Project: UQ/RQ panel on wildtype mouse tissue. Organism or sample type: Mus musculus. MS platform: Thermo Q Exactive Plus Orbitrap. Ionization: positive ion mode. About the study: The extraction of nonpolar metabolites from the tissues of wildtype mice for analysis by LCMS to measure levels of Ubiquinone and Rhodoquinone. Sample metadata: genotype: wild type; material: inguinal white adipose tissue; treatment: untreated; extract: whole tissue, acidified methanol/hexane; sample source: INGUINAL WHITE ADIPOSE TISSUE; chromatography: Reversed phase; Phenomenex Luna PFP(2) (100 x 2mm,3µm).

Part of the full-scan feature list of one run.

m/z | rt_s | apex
834.6 | 572 | 8.8e3
879.7 | 573 | 2.5e4
629.5 | 573 | 2.4e4
610.6 | 573 | 2.2e4
843.7 | 573 | 2.0e4
830.6 | 573 | 1.5e4
646.8 | 573 | 1.4e4
857.7 | 573 | 3.4e4
657.5 | 573 | 1.9e4
829.6 | 573 | 1.7e4
631.6 | 573 | 1.5e4
703.5 | 573 | 1.0e4
877.7 | 573 | 2.3e4
888.7 | 573 | 1.9e4
743.5 | 573 | 1.3e4
686.5 | 573 | 1.3e4
692.5 | 573 | 1.0e4
602.5 | 573 | 9.5e3
686.4 | 573 | 3.0e4
773.6 | 573 | 2.5e4
774.6 | 573 | 2.2e4
757.6 | 573 | 2.0e4
874.8 | 573 | 1.5e4
756.6 | 573 | 1.2e4
711.5 | 573 | 1.1e4
739.5 | 573 | 9.1e3
657.5 | 573 | 2.4e4
772.6 | 573 | 1.7e4
730.5 | 573 | 1.6e4
659.5 | 573 | 1.6e4
656.5 | 573 | 1.3e4
714.6 | 573 | 9.8e3
628.5 | 573 | 2.0e4
843.7 | 573 | 1.9e4
703.5 | 573 | 1.1e4
613.6 | 574 | 2.7e4
743.5 | 574 | 1.3e4
824.6 | 574 | 1.1e4
611.6 | 574 | 1.1e4
638.6 | 574 | 1.7e4
849.6 | 574 | 1.4e4
854.7 | 574 | 1.0e4
857.7 | 574 | 3.7e4
641.4 | 574 | 2.7e4
601.5 | 574 | 2.2e4
902.7 | 574 | 1.6e4
781.6 | 574 | 1.5e4
701.5 | 574 | 1.4e4
689.5 | 574 | 1.4e4
956.7 | 574 | 1.2e4
960.7 | 574 | 1.1e4
843.7 | 574 | 2.2e4
829.6 | 574 | 1.7e4
817.6 | 574 | 1.4e4
900.8 | 574 | 1.3e4
610.6 | 574 | 2.5e4
771.6 | 574 | 2.2e4
874.8 | 574 | 1.5e4
875.7 | 574 | 1.4e4
655.5 | 574 | 2.0e4
657.5 | 574 | 1.9e4
682.8 | 574 | 9.8e3
613.6 | 575 | 2.4e4
696.7 | 575 | 1.9e4
601.5 | 575 | 1.7e4
661.5 | 575 | 1.4e4
634.5 | 575 | 3.7e4
773.6 | 575 | 2.4e4
620.4 | 575 | 4.6e4
605.4 | 575 | 2.1e4
958.7 | 575 | 1.0e4
877.7 | 575 | 2.6e4
628.5 | 575 | 2.4e4
611.6 | 575 | 9.5e3
720.5 | 575 | 9.1e3
629.5 | 575 | 2.5e4
600.5 | 575 | 1.8e4
829.6 | 575 | 1.8e4
659.5 | 575 | 1.6e4
633.4 | 575 | 1.5e4
718.5 | 575 | 9.5e3
878.7 | 575 | 1.3e4
698.8 | 575 | 9.3e3
668.6 | 576 | 2.4e4
638.6 | 576 | 1.7e4
874.8 | 576 | 1.6e4
831.6 | 576 | 1.5e4
857.7 | 576 | 3.4e4
943.7 | 576 | 3.4e4
601.5 | 576 | 2.4e4
610.6 | 576 | 2.4e4
815.6 | 576 | 1.8e4
888.7 | 576 | 1.8e4
729.5 | 576 | 1.5e4
873.7 | 576 | 1.4e4
770.6 | 576 | 1.4e4
714.6 | 576 | 1.3e4
844.7 | 576 | 1.3e4
743.5 | 576 | 1.5e4
700.5 | 576 | 1.1e4
